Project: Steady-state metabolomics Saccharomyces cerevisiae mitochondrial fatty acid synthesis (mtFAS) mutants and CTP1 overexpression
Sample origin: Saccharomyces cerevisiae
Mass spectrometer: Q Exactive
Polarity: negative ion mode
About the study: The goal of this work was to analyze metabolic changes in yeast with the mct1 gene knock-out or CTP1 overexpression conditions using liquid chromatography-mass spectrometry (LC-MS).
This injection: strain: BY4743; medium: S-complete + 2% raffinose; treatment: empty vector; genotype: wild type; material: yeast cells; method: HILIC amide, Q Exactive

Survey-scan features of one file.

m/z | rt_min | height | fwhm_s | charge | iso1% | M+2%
74.027 | 10.54 | 5.6e6 | 1 | 1 | 2 | -
74.027 | 10.55 | 5.1e6 | 1 | - | - | -
258.182 | 10.56 | 5.1e6 | 12 | - | - | -
117.020 | 10.56 | 3.8e6 | 6 | - | - | -
164.039 | 10.60 | 1.4e7 | 8 | - | - | -
377.086 | 10.60 | 1.4e7 | 6 | 1 | 11 | 32
506.155 | 10.60 | 4.0e6 | 11 | 1 | 21 | 4
134.895 | 10.61 | 8.7e6 | 8 | - | - | -
133.015 | 10.61 | 6.0e6 | 2 | - | - | -
116.929 | 10.61 | 5.3e6 | 3 | - | - | -
194.906 | 10.64 | 4.5e6 | 11 | - | - | -
437.097 | 10.65 | 4.8e6 | 1 | - | - | -
195.051 | 10.67 | 7.3e6 | 23 | 1 | 8 | -
249.055 | 10.67 | 4.8e6 | 18 | - | - | -
231.099 | 10.67 | 4.4e6 | 17 | - | - | -
130.088 | 10.68 | 4.4e6 | 73 | - | - | -
600.299 | 10.69 | 3.6e6 | 12 | 1 | 30 | -
441.034 | 10.70 | 8.3e6 | 12 | 1 | 23 | 6
263.071 | 10.71 | 4.0e6 | 12 | - | - | -
468.121 | 10.71 | 3.1e6 | 10 | - | - | -
100.934 | 10.74 | 5.5e6 | 24 | - | - | -
165.960 | 10.74 | 4.5e6 | 24 | - | - | -
455.196 | 10.74 | 3.4e6 | 25 | - | - | -
467.117 | 10.74 | 1.7e7 | 10 | - | - | -
267.011 | 10.74 | 3.3e6 | 14 | - | - | -
472.149 | 10.75 | 7.5e6 | 27 | - | - | -
245.971 | 10.77 | 6.6e6 | 25 | - | - | -
342.112 | 10.78 | 3.7e6 | 14 | - | - | -
248.077 | 10.78 | 3.3e6 | 14 | 1 | 16 | -
454.193 | 10.78 | 1.6e7 | 26 | - | - | -
227.961 | 10.79 | 3.1e6 | 26 | - | - | -
99.926 | 10.81 | 3.3e6 | 28 | - | - | -
129.039 | 10.82 | 1.8e7 | 6 | 1 | 3 | -
487.178 | 10.85 | 1.2e7 | 9 | 1 | 26 | 7
146.065 | 10.88 | 3.7e6 | 1 | - | - | -
115.921 | 10.91 | 7.8e6 | 28 | - | - | -
315.081 | 10.92 | 1.3e7 | 22 | - | - | -
127.052 | 10.92 | 1.7e7 | 6 | - | - | -
127.052 | 10.95 | 1.7e7 | 3 | - | - | -
133.019 | 10.96 | 3.2e6 | 6 | - | - | -
146.065 | 10.96 | 5.3e6 | 7 | - | - | -
131.046 | 10.98 | 3.4e6 | 2 | - | - | -
665.121 | 10.98 | 4.9e6 | 13 | - | - | -
129.044 | 10.99 | 3.4e6 | 12 | - | - | -
349.019 | 11.00 | 5.2e6 | 14 | - | - | -
304.013 | 11.01 | 3.9e6 | 12 | - | - | -
504.172 | 11.01 | 3.3e6 | 12 | - | - | -
697.147 | 11.01 | 3.1e6 | 6 | - | - | -
696.144 | 11.02 | 9.5e6 | 9 | - | - | -
331.055 | 11.02 | 5.5e6 | 23 | - | - | -
113.036 | 11.03 | 4.4e6 | 3 | - | - | -
147.043 | 11.04 | 6.1e6 | 17 | - | - | -
382.100 | 11.06 | 1.6e7 | 7 | 1 | 16 | -
315.069 | 11.06 | 3.4e6 | 20 | - | - | -
146.052 | 11.07 | 1.4e7 | 17 | - | - | -
272.089 | 11.08 | 1.2e7 | 11 | - | - | -
132.034 | 11.08 | 1.0e7 | 2 | - | - | -
359.030 | 11.08 | 3.5e6 | 8 | - | - | -
103.060 | 11.09 | 1.1e7 | 18 | - | - | -
357.035 | 11.09 | 7.8e6 | 8 | - | - | -
254.078 | 11.09 | 5.8e6 | 11 | - | - | -
350.016 | 11.09 | 5.1e6 | 5 | - | - | -
112.938 | 11.09 | 1.0e7 | 4 | - | - | -
288.066 | 11.09 | 6.7e6 | 11 | - | - | -
129.033 | 11.10 | 3.3e6 | 16 | - | - | -
128.031 | 11.11 | 3.3e6 | 2 | - | - | -
358.032 | 11.11 | 7.0e6 | 7 | - | - | -
112.938 | 11.12 | 1.1e7 | 1 | - | - | -
113.036 | 11.12 | 1.3e7 | 5 | - | - | -
301.065 | 11.14 | 3.7e6 | 8 | 1 | 14 | -
336.001 | 11.15 | 4.8e6 | 8 | - | - | -
113.036 | 11.16 | 1.4e7 | 3 | - | - | -
440.177 | 11.16 | 6.0e6 | 9 | 1 | 24 | -
112.938 | 11.17 | 6.7e6 | 2 | - | - | -
321.049 | 11.18 | 4.1e6 | 12 | - | - | -
71.014 | 11.18 | 1.0e7 | 14 | - | - | -
116.007 | 11.18 | 3.3e6 | 12 | - | - | -
320.987 | 11.18 | 3.0e6 | 7 | - | - | -
88.043 | 11.19 | 9.8e6 | 5 | 1 | 8 | 10
343.019 | 11.19 | 1.1e7 | 12 | - | - | -
113.036 | 11.20 | 1.7e7 | 12 | - | - | -
344.017 | 11.20 | 1.1e7 | 11 | - | - | -
321.985 | 11.20 | 5.0e6 | 7 | - | - | -
345.014 | 11.20 | 4.8e6 | 9 | - | - | -
95.025 | 11.20 | 3.5e6 | 16 | - | - | -
72.009 | 11.21 | 5.6e6 | 11 | - | - | -
287.049 | 11.21 | 3.6e6 | 7 | - | - | -
134.035 | 11.22 | 5.6e6 | 17 | - | - | -
72.010 | 11.27 | 3.6e6 | 1 | - | - | -
158.010 | 11.28 | 9.0e6 | 16 | - | - | -
274.961 | 11.28 | 5.6e6 | 16 | - | - | -
366.048 | 11.28 | 4.4e6 | 19 | - | - | -
157.026 | 11.31 | 4.2e6 | 17 | - | - | -
132.026 | 11.33 | 5.4e6 | 3 | - | - | -
383.114 | 11.35 | 5.6e6 | 13 | - | - | -
367.046 | 11.35 | 3.0e6 | 28 | - | - | -
365.051 | 11.38 | 8.0e6 | 31 | - | - | -
389.133 | 11.38 | 6.5e6 | 12 | - | - | -
132.026 | 11.38 | 4.2e6 | 4 | - | - | -
361.138 | 11.38 | 3.9e6 | 11 | 1 | 18 | -
